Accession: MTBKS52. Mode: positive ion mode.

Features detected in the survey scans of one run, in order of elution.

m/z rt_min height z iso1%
553.215 5.12 4.2e1 - -
839.036 5.12 1.4e1 - -
787.142 5.13 6.5e1 - -
358.249 5.13 3.7e1 - -
787.156 5.14 6.4e1 - -
158.002 5.14 2.9e1 - -
519.206 5.14 1.7e1 - -
112.966 5.15 1.4e1 - -
393.180 5.16 5.6e1 - -
1008.598 5.16 2.3e1 - -
639.157 5.17 6.8e1 - -
771.670 5.17 1.9e1 - -
799.110 5.18 5.8e1 - -
655.147 5.18 4.1e1 - -
640.144 5.18 2.7e1 - -
336.167 5.18 4.8e1 - -
141.961 5.19 3.5e1 - -
503.156 5.20 7.5e1 - -
128.956 5.20 5.0e1 - -
323.115 5.21 1.7e1 - -
550.207 5.22 2.5e1 - -
786.638 5.22 2.1e1 - -
191.141 5.23 4.9e1 - -
509.104 5.23 3.2e1 - -
796.240 5.23 2.2e1 - -
463.099 5.23 1.9e1 - -
353.067 5.23 7.6e1 - -
401.141 5.23 4.8e1 1 28
105.039 5.23 3.7e1 - -
141.966 5.23 3.2e1 - -
123.047 5.24 4.3e1 - -
186.952 5.25 2.8e1 - -
891.116 5.26 5.8e1 - -
102.018 5.26 1.6e1 - -
149.025 5.27 2.6e1 - -
766.223 5.28 2.2e1 - -
538.210 5.28 1.9e1 - -
111.987 5.28 1.8e1 - -
830.132 5.29 4.4e1 - -
525.085 5.29 5.1e1 - -
1531.150 5.30 7.0e1 - -
757.132 5.30 6.8e1 - -
592.015 5.30 5.5e1 - -
689.164 5.30 3.6e1 - -
332.064 5.30 2.7e1 - -
494.478 5.30 2.6e1 - -
1533.185 5.30 1.9e1 - -
955.162 5.31 6.0e1 - -
1008.152 5.31 3.4e1 - -
509.094 5.31 2.8e1 - -
1017.164 5.31 1.7e1 - -
999.169 5.32 4.4e1 - -
590.037 5.32 2.4e1 - -
141.962 5.34 2.8e1 - -
192.147 5.34 2.4e1 - -
845.142 5.35 6.5e1 - -
137.099 5.35 5.8e1 - -
763.329 5.35 3.9e1 - -
284.061 5.35 3.1e1 - -
402.227 5.35 2.6e1 - -
416.241 5.36 5.8e1 - -
223.124 5.37 3.0e1 - -
102.019 5.37 2.0e1 - -
492.078 5.37 1.6e1 - -
837.199 5.39 1.9e1 - -
331.066 5.40 3.3e1 - -
520.200 5.40 3.9e1 - -
130.011 5.40 1.9e1 - -
141.965 5.41 3.3e1 - -
479.099 5.41 2.5e1 - -
801.172 5.42 2.0e1 - -
186.954 5.45 3.0e1 - -
149.025 5.45 2.6e1 - -
159.963 5.45 1.4e1 - -
720.175 5.46 5.6e1 - -
660.142 5.47 3.3e1 - -
509.114 5.47 2.6e1 - -
112.020 5.47 2.1e1 - -
128.953 5.49 4.5e1 - -
486.220 5.50 3.0e1 - -
845.146 5.50 2.2e1 1 41
510.123 5.50 1.5e1 - -
111.987 5.50 1.4e1 - -
655.130 5.51 2.7e1 - -
197.148 5.51 2.5e1 - -
546.015 5.52 2.3e1 - -
115.969 5.52 1.4e1 - -
771.163 5.53 4.3e1 - -
964.201 5.53 2.1e1 - -
491.085 5.54 5.1e1 - -
514.120 5.54 2.4e1 - -
835.194 5.56 6.4e1 - -
285.161 5.56 1.4e1 - -
115.965 5.61 1.5e1 - -
401.136 5.61 2.7e1 - -
141.965 5.64 3.4e1 - -
111.983 5.64 2.0e1 - -
186.956 5.65 3.6e1 - -
110.022 5.65 1.9e1 - -
130.010 5.65 1.7e1 - -
112.963 5.65 1.5e1 - -
771.186 5.67 7.7e1 - -
437.134 5.67 4.2e1 - -
997.200 5.67 2.1e1 - -
800.130 5.67 2.1e1 - -
113.968 5.67 5.8e1 - -
112.021 5.67 1.8e1 - -
177.053 5.68 1.8e1 - -
209.073 5.68 1.4e1 - -
493.108 5.71 6.0e1 - -
158.003 5.71 3.7e1 - -
671.141 5.71 2.7e1 1 53
711.147 5.72 3.6e1 - -
774.200 5.72 2.5e1 - -
128.956 5.73 5.4e1 - -
285.156 5.74 2.6e1 - -
169.984 5.77 1.4e1 - -
497.167 5.79 3.3e1 - -
580.104 5.80 7.7e1 - -
1300.572 5.80 1.5e1 - -
429.136 5.82 2.7e1 - -
219.098 5.83 5.2e1 - -
227.018 5.84 3.2e1 - -
113.969 5.86 6.3e1 - -
141.961 5.86 4.4e1 - -
508.132 5.87 3.3e1 - -
1317.076 5.87 2.8e1 - -
112.020 5.89 3.2e1 - -
775.150 5.89 4.8e1 - -
472.252 5.89 4.2e1 - -
233.979 5.89 2.7e1 - -
832.188 5.89 1.7e1 - -
139.040 5.90 6.7e1 - -
121.032 5.91 3.4e1 - -
1463.941 5.92 1.7e1 - -
358.124 5.93 4.3e1 - -
689.157 5.94 4.9e1 - -
341.122 5.94 4.8e1 - -
340.114 5.94 2.6e1 - -
687.143 5.97 4.9e1 - -
411.018 5.97 1.5e1 - -
141.966 5.99 3.8e1 - -
801.180 5.99 2.6e1 - -
159.968 6.00 1.5e1 - -
139.991 6.00 1.5e1 - -
1478.584 6.00 1.4e1 - -
171.997 6.02 1.4e1 - -
631.119 6.04 5.7e1 - -
186.955 6.04 3.6e1 - -
111.991 6.04 1.6e1 - -
110.020 6.04 1.5e1 - -
469.081 6.05 7.2e1 - -
827.208 6.09 3.3e1 - -
156.971 6.09 1.4e1 - -
331.067 6.11 4.9e1 - -
158.001 6.11 3.3e1 - -
711.132 6.11 3.3e1 - -
115.969 6.11 2.2e1 - -
130.010 6.11 1.9e1 - -
509.120 6.11 1.5e1 - -
154.984 6.11 1.3e1 - -
629.085 6.12 5.9e1 1 28
829.225 6.12 2.6e1 - -
691.175 6.13 4.1e1 - -
128.952 6.16 4.1e1 - -
211.126 6.16 1.5e1 - -
112.963 6.16 1.5e1 - -
141.960 6.19 3.3e1 - -
821.140 6.21 1.8e1 - -
558.130 6.22 2.9e1 - -
158.004 6.23 3.9e1 - -
557.129 6.24 7.9e1 - -
111.021 6.24 5.5e1 - -
186.955 6.24 3.9e1 - -
111.984 6.25 2.1e1 - -
111.987 6.26 1.9e1 - -
130.014 6.26 1.8e1 - -
331.070 6.28 4.4e1 - -
473.209 6.28 2.4e1 - -
509.117 6.29 4.0e1 - -
399.178 6.30 7.3e1 - -
197.149 6.30 3.9e1 - -
102.017 6.30 1.8e1 - -
179.141 6.31 6.5e1 - -
161.133 6.31 3.9e1 - -
422.251 6.31 1.7e1 - -
394.224 6.32 2.1e1 - -
433.118 6.32 1.8e1 - -
613.121 6.33 4.9e1 - -
169.978 6.33 1.5e1 - -
102.021 6.35 2.1e1 - -
130.009 6.35 1.8e1 - -
447.182 6.36 2.0e1 - -
478.124 6.37 2.1e1 - -
895.209 6.37 1.9e1 1 80
479.120 6.38 1.5e1 - -
810.224 6.39 5.0e1 - -
556.124 6.39 3.7e1 - -
1574.363 6.39 1.7e1 - -
177.052 6.40 3.9e1 - -
